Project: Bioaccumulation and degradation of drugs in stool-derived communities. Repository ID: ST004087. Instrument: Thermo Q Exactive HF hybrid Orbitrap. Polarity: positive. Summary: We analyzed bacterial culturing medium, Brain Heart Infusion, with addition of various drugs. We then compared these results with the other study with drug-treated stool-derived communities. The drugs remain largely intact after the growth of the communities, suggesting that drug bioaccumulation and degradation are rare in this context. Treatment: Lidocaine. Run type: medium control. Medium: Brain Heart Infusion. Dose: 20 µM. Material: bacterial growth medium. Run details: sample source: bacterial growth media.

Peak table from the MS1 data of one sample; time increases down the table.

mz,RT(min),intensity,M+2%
301.9049,0.50,4.0e5,-
274.0275,0.50,3.6e5,-
282.0253,0.50,3.5e5,-
197.0009,0.51,4.2e6,-
340.2232,0.51,9.5e5,-
264.1595,0.51,7.1e5,-
458.1378,0.51,4.3e5,-
215.0850,0.52,1.1e6,-
214.1439,0.52,4.4e5,-
74.0606,0.52,4.4e5,-
92.0373,0.52,3.5e5,-
185.1285,0.52,2.0e6,-
116.0709,0.52,1.8e6,-
326.2077,0.52,6.7e5,-
156.0656,0.52,5.0e5,-
99.5126,0.52,3.8e5,-
182.9760,0.52,3.8e5,-
680.4803,0.52,3.4e5,-
257.1861,0.53,4.6e6,-
124.0871,0.53,3.5e6,-
271.2017,0.53,2.1e6,-
326.0800,0.53,2.1e6,-
144.1020,0.53,2.0e6,-
177.1023,0.53,1.9e6,-
155.0816,0.53,1.8e6,-
121.0762,0.53,1.8e6,-
111.0205,0.53,1.7e6,-
166.0976,0.53,1.5e6,-
158.1177,0.53,1.2e6,-
239.1392,0.53,1.2e6,-
275.1392,0.53,1.2e6,-
398.2287,0.53,1.2e6,-
110.5221,0.53,9.0e5,-
291.1705,0.53,8.7e5,-
126.0915,0.53,7.1e5,-
287.1602,0.53,7.1e5,-
324.1919,0.53,7.0e5,-
265.1550,0.53,6.9e5,-
226.1075,0.53,5.9e5,-
335.1968,0.53,4.4e5,-
163.0696,0.53,3.9e5,-
313.1760,0.53,3.7e5,-
140.0837,0.53,3.5e5,-
356.2546,0.54,3.6e6,-
188.1282,0.54,2.1e6,-
236.1283,0.54,2.0e6,-
112.0760,0.54,1.9e6,-
98.0604,0.54,1.1e6,-
194.1289,0.54,1.0e6,-
390.2388,0.54,8.9e5,-
300.1346,0.54,8.7e5,-
312.0642,0.54,7.8e5,-
212.1282,0.54,7.8e5,-
299.1604,0.54,7.7e5,-
475.2588,0.54,7.6e5,-
185.0744,0.54,6.7e5,-
279.1704,0.54,6.6e5,-
303.0099,0.54,6.6e5,-
289.1757,0.54,6.4e5,-
273.1447,0.54,6.0e5,-
97.5147,0.54,5.0e5,-
200.0919,0.54,4.9e5,-
150.0584,0.54,4.8e5,-
142.1228,0.54,4.0e5,-
251.1391,0.54,3.5e5,-
169.0972,0.54,3.4e6,-
285.1442,0.54,2.2e6,-
231.1165,0.54,2.1e6,-
169.0609,0.54,2.0e6,-
230.1389,0.54,1.5e6,-
227.0114,0.54,1.4e6,-
342.2390,0.54,1.3e6,-
243.1703,0.54,1.3e6,-
172.0969,0.54,1.2e6,-
452.1829,0.54,1.1e6,-
171.1129,0.54,1.1e6,-
343.2230,0.54,8.1e5,-
116.0821,0.54,6.7e5,-
289.1578,0.54,4.1e5,-
99.0141,0.54,3.9e5,-
141.1023,0.54,3.6e5,-
185.0921,0.54,3.4e5,-
384.2130,0.55,4.4e6,-
152.0344,0.55,2.2e6,-
258.1454,0.55,6.7e5,-
406.1951,0.55,6.1e5,-
223.1077,0.55,4.7e5,-
311.1603,0.55,3.9e5,-
285.1237,0.55,3.8e5,-
271.1080,0.55,3.5e5,-
329.2072,0.55,3.4e5,-
128.5139,0.55,4.7e6,-
361.0484,0.55,4.5e6,-
167.0816,0.55,1.7e6,-
301.2125,0.55,1.5e6,-
194.0814,0.55,3.7e5,-
319.1864,0.56,3.3e6,-
90.0554,0.56,3.3e6,-
196.9567,0.56,3.1e6,-
217.9773,0.56,3.1e6,-
147.0074,0.56,2.9e6,-
175.9828,0.56,2.6e6,-
453.3074,0.56,2.5e6,-
134.9564,0.56,2.1e6,-
487.2920,0.56,5.8e5,-
135.4995,0.57,3.9e6,-
365.9028,0.57,3.0e6,-
324.8763,0.57,1.9e6,-
278.0146,0.57,1.7e6,-
152.1072,0.57,1.2e6,-
198.1127,0.57,8.5e5,-
232.0640,0.57,8.5e5,-
63.0070,0.57,2.3e6,-
97.0400,0.57,2.1e6,-
212.0919,0.57,1.6e6,-
223.9685,0.57,1.4e6,-
274.1838,0.57,1.3e6,-
178.0897,0.58,4.3e6,-
402.8902,0.58,4.0e6,-
111.0637,0.58,3.0e6,-
143.9902,0.58,1.9e6,-
255.9631,0.58,1.9e6,-
96.0481,0.59,1.4e6,-
373.0073,0.60,2.6e6,-
260.9559,0.60,2.4e6,-
246.9311,0.60,1.8e6,-
145.9858,0.60,3.9e6,-
257.9629,0.60,3.1e6,-
145.4892,0.60,1.3e6,-
165.5012,0.61,3.0e6,-
81.0210,0.61,2.4e6,-
156.4855,0.61,1.8e6,-
65.9941,0.62,2.6e6,-
161.0269,0.62,2.5e6,-
88.9934,0.62,1.9e6,-
274.1835,0.62,1.5e6,-
158.0635,0.62,2.2e6,-
115.0504,0.63,3.4e6,-
138.0913,0.63,2.5e6,-
62.9905,0.64,3.2e6,-
273.1809,0.64,2.6e6,-
154.0863,0.65,4.7e6,-
146.0601,0.65,2.9e6,-
305.1708,0.65,2.9e6,-
124.0759,0.65,3.6e6,-
162.0774,0.65,2.9e6,-
160.0969,0.65,2.2e6,-
147.0074,0.65,2.1e6,-
204.1231,0.66,2.7e6,-
194.1541,0.66,1.9e6,-
104.0710,0.67,1.6e6,-
170.0811,0.67,9.2e5,-
138.0914,0.67,3.5e6,-
128.0708,0.67,2.2e6,-
225.1234,0.67,2.2e6,-
83.0167,0.67,1.7e6,-
275.1601,0.67,9.4e5,-
339.1375,0.68,2.8e6,-
220.9759,0.68,1.7e6,-
221.9680,0.68,1.7e6,-
108.0446,0.68,1.6e6,-
365.9028,0.68,1.4e6,-
301.1184,0.68,1.1e6,-
149.0710,0.69,2.6e6,-
259.1656,0.69,1.3e6,-
370.2338,0.69,9.3e5,-
236.9628,0.69,4.6e6,-
421.2441,0.69,1.3e6,-
155.0816,0.70,4.6e6,-
117.0059,0.70,2.9e6,-
188.0919,0.70,1.5e6,-
172.0968,0.70,1.0e6,-
287.8887,0.70,8.4e5,-
227.1390,0.71,3.3e6,-
217.9774,0.71,2.3e6,-
447.2531,0.71,1.2e6,-
111.0205,0.71,1.0e6,-
208.0969,0.71,9.4e5,-
229.1549,0.71,1.6e6,-
228.1424,0.71,9.8e5,-
207.1857,0.72,2.0e6,-
260.9996,0.72,8.1e5,-
122.0966,0.72,3.0e6,-
128.5139,0.72,2.6e6,-
168.0632,0.72,1.8e6,-
331.9151,0.72,1.5e6,-
199.9754,0.72,1.3e6,-
301.0482,0.72,8.1e5,-
218.9759,0.72,7.3e5,-
293.2334,0.73,1.4e6,-
201.1234,0.73,1.3e6,-
241.1699,0.73,1.3e6,-
220.9763,0.73,1.3e6,-
223.9884,0.73,9.9e5,-
309.1559,0.73,7.8e5,-
263.9990,0.74,1.5e6,-
288.1343,0.74,8.5e5,-
234.1732,0.74,3.4e6,-
238.1902,0.74,7.8e5,-
80.0219,0.75,3.8e6,-
